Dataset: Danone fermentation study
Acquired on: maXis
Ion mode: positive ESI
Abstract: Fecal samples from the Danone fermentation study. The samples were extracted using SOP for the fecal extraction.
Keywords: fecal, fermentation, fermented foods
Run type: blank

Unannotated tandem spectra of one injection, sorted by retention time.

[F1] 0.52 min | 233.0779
84.0820   8; 164.9968   4
166.9280   4; 181.9614   7
197.0210   5; 198.0109   4
210.9456   10; 215.0269   18
217.0265   6; 218.0601   6
229.2531   5; 229.8717   7
229.9933   4; 233.0766   100

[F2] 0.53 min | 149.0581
80.9910   1; 105.0330   23
106.0403   2; 121.0768   1
121.8727   2; 121.9742   2
122.0226   1; 130.0055   1
142.9831   2; 149.0598   100

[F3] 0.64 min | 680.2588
180.9617   6; 229.9043   5
243.1010   5; 267.0549   4
337.0582   7; 337.1060   62
338.1001   12; 340.2318   5
341.9031   6; 365.1351   100
366.1410   15; 472.9312   5
504.3452   5; 593.0286   7

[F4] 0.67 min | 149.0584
96.0519   2; 105.0162   5
105.0344   14; 125.0028   5
132.0034   1; 135.1061   2
149.0591   100

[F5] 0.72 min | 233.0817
105.0349   90; 145.0109   34
149.0574   23; 158.9291   89
178.9902   27; 181.0089   24
209.0679   100; 211.9275   39
220.0324   44; 228.9603   23

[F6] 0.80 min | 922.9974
175.9905   15; 238.9540   13
245.9316   12; 247.9287   37
250.9093   12; 321.9323   32
357.9488   10; 411.9418   12
433.9355   16; 451.9547   23
565.9579   30; 584.8031   10
677.9754   100; 789.9984   51

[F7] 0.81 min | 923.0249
175.9934   9; 212.9062   6
227.9249   8; 229.9192   11
247.9315   17; 451.9538   9
453.9503   11; 545.9570   8
565.9615   18; 657.9672   6
677.9766   31; 789.9896   50
790.9976   7; 923.0167   100

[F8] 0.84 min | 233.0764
105.0323   11; 163.0744   15
169.9536   6; 179.0003   6
184.0001   6; 197.0083   16
209.0666   10; 210.9686   5
217.0226   5; 233.0782   100

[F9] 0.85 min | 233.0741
105.0341   10; 106.0363   6
152.1593   6; 163.0781   5
164.9795   6; 179.0000   4
179.0562   3; 189.9419   5
192.9566   3; 209.0657   5
211.9377   4; 215.0189   9
216.1991   4; 233.0773   100

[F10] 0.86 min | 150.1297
105.0324   93; 106.0376   20
126.9575   12; 134.9414   9
135.1053   25; 150.1295   100

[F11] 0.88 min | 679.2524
149.0591   9; 186.0038   9
337.0597   10; 337.1038   69
338.1086   18; 365.1349   100
366.1375   34; 383.7927   6
401.7780   6; 507.7810   7
520.9077   6; 522.4976   7
557.4471   6; 563.3074   7

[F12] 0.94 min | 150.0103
88.0116   11; 105.0332   100
106.0379   12; 122.0182   11
131.9947   19; 135.0987   17
146.0295   13

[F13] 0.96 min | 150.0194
104.0090   12; 105.0333   100
106.0359   12; 122.0240   16
126.9947   12; 134.1002   13
135.0108   19; 135.0985   17

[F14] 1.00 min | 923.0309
247.9315   30; 321.9328   16
350.9768   16; 433.9435   12
451.9582   13; 453.9470   30
471.9616   13; 545.9515   12
565.9581   35; 657.9863   19
675.9813   13; 677.9767   47
789.9855   100; 790.9973   15

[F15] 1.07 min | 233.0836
105.0351   100; 163.0730   43
168.0787   27; 181.0394   20
186.9169   26; 197.0076   66
206.8967   20; 209.0629   59
210.9325   34; 210.9520   32
215.0289   27; 218.0681   70
226.2848   21; 228.9608   38

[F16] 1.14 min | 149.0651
105.0333   100; 127.0385   13
132.0050   14; 135.1050   13

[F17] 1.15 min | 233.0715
85.0987   15; 105.0333   7
146.9854   8; 160.9904   9
167.9603   6; 182.0369   5
197.0191   10; 209.0748   12
215.0213   15; 218.0788   14
228.9576   10; 233.0750   100

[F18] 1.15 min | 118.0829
106.5279   10; 115.5227   11
116.5293   7; 118.0849   100

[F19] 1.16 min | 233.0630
105.0346   37; 160.9879   20
168.9899   27; 188.9944   26
190.9960   21; 197.0126   59
204.9993   16; 209.0637   100
214.9159   19; 215.0211   25
218.0688   28; 227.1225   31
227.9624   22

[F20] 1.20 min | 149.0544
105.0072   10; 105.0318   100
117.0068   10; 130.0060   27
130.0870   14; 132.0032   24
133.9533   10; 139.0322   10

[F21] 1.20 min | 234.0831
84.9591   62; 100.9577   89
105.0370   68; 127.1109   54
134.9963   54; 163.0262   49
176.9589   68; 184.9720   65
189.0932   62; 195.0052   57
199.9612   100; 214.1069   81
214.9099   68; 215.0260   54

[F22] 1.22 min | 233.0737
98.9886   5; 105.0323   21
109.1041   3; 161.0509   5
186.9332   3; 192.0245   6
197.0113   3; 209.0627   16
209.9972   5; 215.0223   8
217.7560   3; 221.0742   4
226.8642   3; 233.0765   100

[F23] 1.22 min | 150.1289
89.0164   7; 105.0330   35
134.0954   9; 150.1273   100

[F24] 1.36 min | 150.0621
91.0528   17; 105.0329   100
106.0036   18; 122.0105   21
130.9661   16; 132.0057   14
134.1103   22; 135.1038   29
150.0629   93

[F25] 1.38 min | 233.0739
84.9588   23; 105.0315   49
163.0753   30; 181.9532   29
193.0440   26; 203.0621   32
204.9993   31; 209.0623   100
211.9367   23; 215.0240   73
218.0532   29; 219.0541   35

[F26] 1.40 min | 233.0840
105.0344   65; 131.0057   55
135.9688   55; 164.9773   25
174.9744   37; 177.0603   32
190.9593   38; 209.0590   85
209.0905   42; 215.0200   100
220.0085   34; 226.9604   26

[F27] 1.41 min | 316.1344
105.0348   12; 149.0595   100
150.0620   15

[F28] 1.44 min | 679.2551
337.1036   55; 338.1138   11
365.1358   100; 366.1418   47
366.1954   7; 391.0861   8
395.0806   6; 489.4815   7
513.9415   7; 553.7656   9
569.4744   11; 581.0380   7
593.1002   9; 608.0563   9

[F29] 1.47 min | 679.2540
243.1017   4; 300.9678   5
337.1060   70; 338.1046   33
364.0642   5; 365.1355   100
366.0938   11; 366.1420   43
388.7269   5; 404.8829   7
447.0925   6; 486.9065   9
561.6049   6; 596.9001   4

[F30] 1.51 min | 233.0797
105.0318   24; 179.0056   6
189.1215   7; 197.0081   6
209.0601   13; 215.0212   25
218.0700   22; 233.0775   100

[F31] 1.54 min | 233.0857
105.0322   100; 169.9926   32
179.0006   40; 193.0039   32
197.0130   66; 208.9944   54
209.0671   44; 212.9224   32
215.1711   70; 218.0643   94
230.0822   56

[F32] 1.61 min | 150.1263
95.0456   5; 105.0327   61
106.0367   13; 113.0156   10
122.0232   12; 135.1056   7
150.1293   100

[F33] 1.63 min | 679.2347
239.2299   5; 243.0851   5
336.0824   6; 337.1049   82
338.1101   16; 339.1074   6
344.9281   5; 365.1348   100
366.1126   8; 366.1377   18
505.9286   5; 508.2411   5
619.1439   6; 641.0753   5

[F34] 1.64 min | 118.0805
94.9438   100; 99.9453   90
104.9381   78; 112.9513   41
113.9599   49

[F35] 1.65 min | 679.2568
174.1091   7; 326.8292   8
337.1048   92; 338.1033   25
365.1370   100; 366.1362   46
388.9739   8; 409.0538   7
550.4763   9; 551.1908   9
559.8080   9; 569.0104   8
612.8651   8; 640.9046   7

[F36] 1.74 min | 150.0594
75.0439   20; 105.0325   100
106.0412   13; 117.0099   15
122.0201   12; 128.0012   13
131.9273   13; 135.1031   36
136.1053   15; 138.0527   17
150.0567   13

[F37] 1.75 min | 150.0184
85.9454   23; 105.0335   81
122.0160   30; 135.1045   100
144.9820   27; 146.0353   35

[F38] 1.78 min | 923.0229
229.9198   13; 247.9322   18
319.9340   13; 320.9135   7
321.9288   21; 339.9449   8
342.9279   7; 360.9235   8
453.9512   12; 565.9811   9
677.9739   32; 678.9720   10
789.9929   60; 923.0127   100

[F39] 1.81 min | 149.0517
80.9931   7; 105.0017   9
105.0326   100; 122.0165   12
130.0003   10; 131.9920   8
135.1049   16; 138.0036   8

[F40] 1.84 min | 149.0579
84.9579   2; 104.9879   2
105.0332   17; 105.1433   2
106.0252   2; 118.0066   1
126.0024   2; 131.9985   2
132.0269   2; 135.1075   2
139.0457   3; 140.9500   2
149.0600   100

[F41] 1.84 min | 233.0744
105.0258   63; 121.0919   33
140.9870   25; 165.0105   36
185.0475   44; 197.0107   43
209.0640   95; 215.0198   100
218.0712   54

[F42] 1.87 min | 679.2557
149.0686   6; 229.2620   4
236.8803   7; 306.8520   6
337.1094   60; 338.1059   13
339.1083   7; 365.0349   4
365.1359   100; 366.1366   24
579.4969   6; 600.6972   5
621.9637   5

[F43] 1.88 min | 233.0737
105.0373   100; 106.0367   36
157.0514   41; 178.9992   46
181.9446   38; 182.9980   34
197.0048   74; 198.9226   41
209.0607   72; 211.0240   30
215.0233   39; 219.0398   39
223.0861   51

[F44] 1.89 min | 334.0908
105.0338   12; 131.0047   4
148.8670   7; 149.0592   100
150.0637   11; 215.0141   5
265.1465   6; 273.0721   6

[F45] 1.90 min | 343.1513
105.0343   28; 149.0583   13
163.0495   6; 163.0748   100
163.1626   9; 164.0790   14
179.0014   11; 204.8995   5
228.9521   6; 270.0172   6
280.9461   6; 287.1759   6
290.0020   8; 309.1357   6

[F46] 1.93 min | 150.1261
88.0105   4; 95.0478   5
104.0065   6; 105.0337   33
106.9534   7; 108.9907   5
113.0618   5; 131.9957   5
134.0953   5; 135.1003   7
135.1230   7; 136.0356   5
150.1271   100

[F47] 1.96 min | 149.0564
105.0333   16; 125.0432   2
126.9989   1; 130.0055   2
130.9625   1; 131.0090   2
132.0023   2; 134.0621   2
135.1059   1; 138.0033   2
149.0592   100

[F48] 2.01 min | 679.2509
160.9914   5; 189.0171   5
209.0820   5; 228.9288   6
336.9235   7; 337.1040   90
337.1832   7; 338.1093   7
365.1370   100; 366.1376   20
391.0668   5; 404.3827   6
473.2110   5; 586.7104   6

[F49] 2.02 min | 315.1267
105.0331   15; 149.0592   100
150.0616   14

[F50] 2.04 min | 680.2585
319.0772   7; 336.9973   6
337.1035   77; 338.1094   14
365.1357   100; 366.1391   27
369.9177   5; 424.3756   5
441.3112   6; 480.8148   6
501.9552   6; 504.4921   5
508.9102   8; 603.5690   6

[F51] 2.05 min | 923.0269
185.9486   21; 229.9222   14
245.9360   14; 247.9320   22
250.9135   16; 321.9248   28
337.1011   14; 339.9362   12
565.9545   40; 657.9622   20
675.9792   14; 677.9774   81
678.9842   19; 789.9909   100

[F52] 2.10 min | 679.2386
105.0323   6; 254.0975   6
337.1023   64; 338.1111   36
365.0393   6; 365.0704   9
365.1350   100; 366.1426   20
367.1394   5; 490.5436   5
534.0872   5; 586.9242   7
620.9138   5; 667.9490   9

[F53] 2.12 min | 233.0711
77.0418   46; 105.0336   100
106.0378   41; 115.0188   44
160.9969   39; 163.0750   61
170.9877   43; 178.9997   39
200.1586   51; 209.0396   64
210.0619   61; 211.0619   43
215.0203   74; 222.8873   43

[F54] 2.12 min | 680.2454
105.0335   5; 153.8271   7
314.6766   5; 337.1100   29
338.1116   10; 339.1064   7
365.1346   100; 366.1383   26
367.1438   4; 424.8264   4
491.9173   4; 531.0437   6
580.9268   6; 600.0555   5

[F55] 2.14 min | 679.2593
337.1019   59; 338.1090   14
338.6900   5; 365.1341   100
366.1380   35; 367.1463   6
455.0663   4; 495.2944   4
505.3916   5; 580.5225   5
581.9324   6; 620.7955   6

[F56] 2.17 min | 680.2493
105.0329   5; 163.0733   5
212.8697   7; 275.0826   4
337.1019   40; 338.1048   13
339.1097   10; 365.0163   5
365.1354   100; 366.1432   19
367.1363   6; 406.9608   4
438.9293   5; 567.4632   5

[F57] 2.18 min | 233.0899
119.0478   25; 162.9195   28
178.9667   17; 182.0735   19
184.9896   28; 197.0107   25
207.0574   43; 209.0619   44
210.9191   28; 210.9485   22
215.0220   100; 224.9833   20

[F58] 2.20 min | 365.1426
106.0378   73; 141.0720   48
160.9861   50; 163.0036   68
212.9034   83; 214.0244   55
256.2339   83; 258.9047   48
285.0695   73; 294.9378   100
304.9897   65; 337.1980   65
350.9693   65; 363.1749   50

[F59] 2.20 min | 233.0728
84.9546   7; 105.0375   7
118.9430   5; 155.9985   6
175.9472   4; 179.0035   11
182.9944   8; 192.0353   5
197.0094   7; 205.0374   6
209.0316   5; 209.0672   6
215.0254   11; 233.0760   100

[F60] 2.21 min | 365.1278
111.0422   43; 117.0881   72
128.9965   68; 149.0568   60
223.0665   68; 227.0991   100
254.0262   47; 254.9754   57
258.8944   57; 304.8487   55
339.2161   40; 342.3423   47
358.9067   81; 363.1983   43

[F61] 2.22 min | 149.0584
95.0535   3; 98.0642   1
99.0820   2; 105.0327   15
106.0348   2; 107.0477   1
131.0365   2; 132.0033   1
135.1139   2; 149.0597   100

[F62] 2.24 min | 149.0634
84.9613   2; 105.0327   18
117.0296   2; 119.0846   1
122.0158   1; 131.9277   1
133.0878   1; 134.0856   2
135.1041   4; 149.0596   100

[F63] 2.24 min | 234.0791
105.0318   47; 147.0386   61
155.9734   63; 158.9274   61
203.0953   79; 210.9850   58
218.0055   74; 218.9646   68
219.0168   100

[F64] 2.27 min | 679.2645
179.0020   5; 337.1031   42
338.1106   13; 339.1069   5
365.1381   100; 366.1409   14
450.3974   4; 487.0553   5
556.6615   4

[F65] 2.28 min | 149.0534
80.9906   11; 105.0348   100
116.0021   10; 122.0181   12
135.0414   18

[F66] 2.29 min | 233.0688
77.0412   23; 105.0344   100
118.9083   30; 133.0633   29
154.9401   23; 158.9303   31
164.9668   26; 186.9550   36
194.0336   21; 197.1125   27
209.0630   96; 215.0193   21
216.9715   19; 219.0725   24

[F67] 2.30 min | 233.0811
99.0844   10; 105.0329   18
135.0809   7; 136.9753   8
147.0929   9; 151.9404   9
179.0120   14; 185.0057   9
188.9217   6; 201.0012   8
209.0704   9; 213.2212   10
215.0197   11; 233.0797   100

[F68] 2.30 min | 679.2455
295.0011   4; 337.1040   54
338.1209   11; 352.0408   4
365.0749   7; 365.1356   100
366.0750   5; 366.1408   30
366.8716   5; 401.8644   5
468.1199   4

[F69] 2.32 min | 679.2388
223.0608   5; 243.1027   4
337.1061   65; 338.1078   20
339.1080   5; 365.1351   100
366.1404   18; 381.9516   4
452.8656   4; 513.1708   5
591.4409   5; 620.9154   5

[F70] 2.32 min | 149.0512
83.0703   14; 84.9609   14
105.0335   100; 106.0373   11
107.0483   15; 121.0266   9
125.0319   22; 132.0015   19
134.0935   10; 147.0346   12

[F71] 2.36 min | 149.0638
77.0385   3; 105.0319   21
106.0385   5; 121.1036   3
130.0065   2; 134.0212   3
134.1012   5; 135.1050   6
149.0598   100

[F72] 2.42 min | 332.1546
89.0614   5; 105.0322   12
149.0596   100; 150.0357   4
150.0622   18; 165.8983   4
177.0159   4; 199.0739   6
215.0256   13; 228.0671   6
272.9608   5; 282.0300   5
295.8909   5

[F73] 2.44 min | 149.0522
77.0367   20; 95.0549   23
105.0311   100; 132.0110   12
135.1085   25; 137.0038   12
146.0038   14

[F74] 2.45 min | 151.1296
106.0324   52; 128.0195   78
132.0049   100; 134.0609   52
135.1041   82; 136.1054   44
140.9457   36

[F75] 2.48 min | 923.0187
247.9360   19; 248.9138   8
250.9115   7; 266.9242   7
321.9292   13; 433.9310   11
545.9474   7; 565.9630   24
566.9418   7; 677.9810   33
678.9834   8; 789.9154   8
789.9915   58; 923.0130   100

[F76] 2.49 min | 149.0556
84.9581   10; 98.9647   12
105.0328   100; 121.9673   9
135.1017   18

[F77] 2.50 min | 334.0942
105.0354   9; 133.0845   5
149.0586   100; 150.0619   32
167.0184   5; 226.9454   5
232.9631   7; 244.8891   5
269.1887   6; 285.0678   4
329.0348   4; 334.0933   14

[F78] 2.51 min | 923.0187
229.9245   12; 232.9211   9
247.9335   16; 321.9267   13
434.9374   6; 454.9305   8
545.9589   10; 565.9235   7
565.9586   15; 607.9883   6
677.9736   36; 789.9866   55
791.0016   9; 923.0136   100

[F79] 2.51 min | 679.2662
237.0194   6; 316.9431   6
337.1093   30; 338.1031   13
365.1361   100; 366.1387   21
391.3236   5; 580.0115   4
646.0219   4

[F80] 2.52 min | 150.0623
105.0314   100; 132.0023   26
134.0944   11; 135.1042   45
136.1053   30; 150.0621   49

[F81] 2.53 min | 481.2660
267.0657   7; 267.3366   11
337.0442   10; 357.0072   13
362.9036   13; 373.8951   8
375.9663   9; 410.9634   9
418.0050   10; 421.8477   8
428.0012   8; 434.0074   8
446.8493   8; 481.2633   100

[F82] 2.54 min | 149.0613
99.9082   3; 105.0343   15
105.9567   3; 106.0329   2
115.9637   1; 132.0011   2
149.0594   100

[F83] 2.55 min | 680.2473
201.0366   5; 243.0759   6
329.1027   4; 337.1030   73
338.1049   11; 340.1025   4
365.1384   100; 366.1374   16
367.1405   9; 371.0800   4
559.4731   5; 573.8588   5
592.9381   5; 671.9719   5

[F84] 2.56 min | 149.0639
81.0324   7; 84.9590   9
99.0039   10; 105.0342   100
106.0365   11; 134.0948   8
135.1034   23

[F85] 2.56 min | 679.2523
193.9055   5; 243.0992   5
337.1051   38; 338.1096   6
365.1346   100; 365.8567   4
366.1331   12; 520.5845   7
528.8712   4; 575.1714   4

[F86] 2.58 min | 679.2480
164.9304   5; 328.9833   4
337.1061   85; 338.1033   9
339.0963   7; 365.1357   100
366.0846   8; 366.1382   49
550.8022   4; 560.8057   5
573.5244   5; 617.0103   5

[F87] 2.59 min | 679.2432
269.0165   6; 311.9285   7
337.1054   42; 338.1049   15
357.0772   4; 365.1344   100
366.1347   27; 367.1425   5
468.8992   4; 524.8104   5
549.4788   4

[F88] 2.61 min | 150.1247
105.0320   16; 122.0200   5
135.1029   9; 136.1041   2
140.9566   5; 146.0263   3
150.1268   100

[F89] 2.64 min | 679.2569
335.1749   7; 337.1040   44
338.1061   16; 365.1377   100
366.1400   17; 367.1564   5

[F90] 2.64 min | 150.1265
78.0435   3; 105.0388   5
134.0973   3; 135.1046   8
146.9959   3; 150.1280   100

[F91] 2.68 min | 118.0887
117.0674   12; 118.0843   100
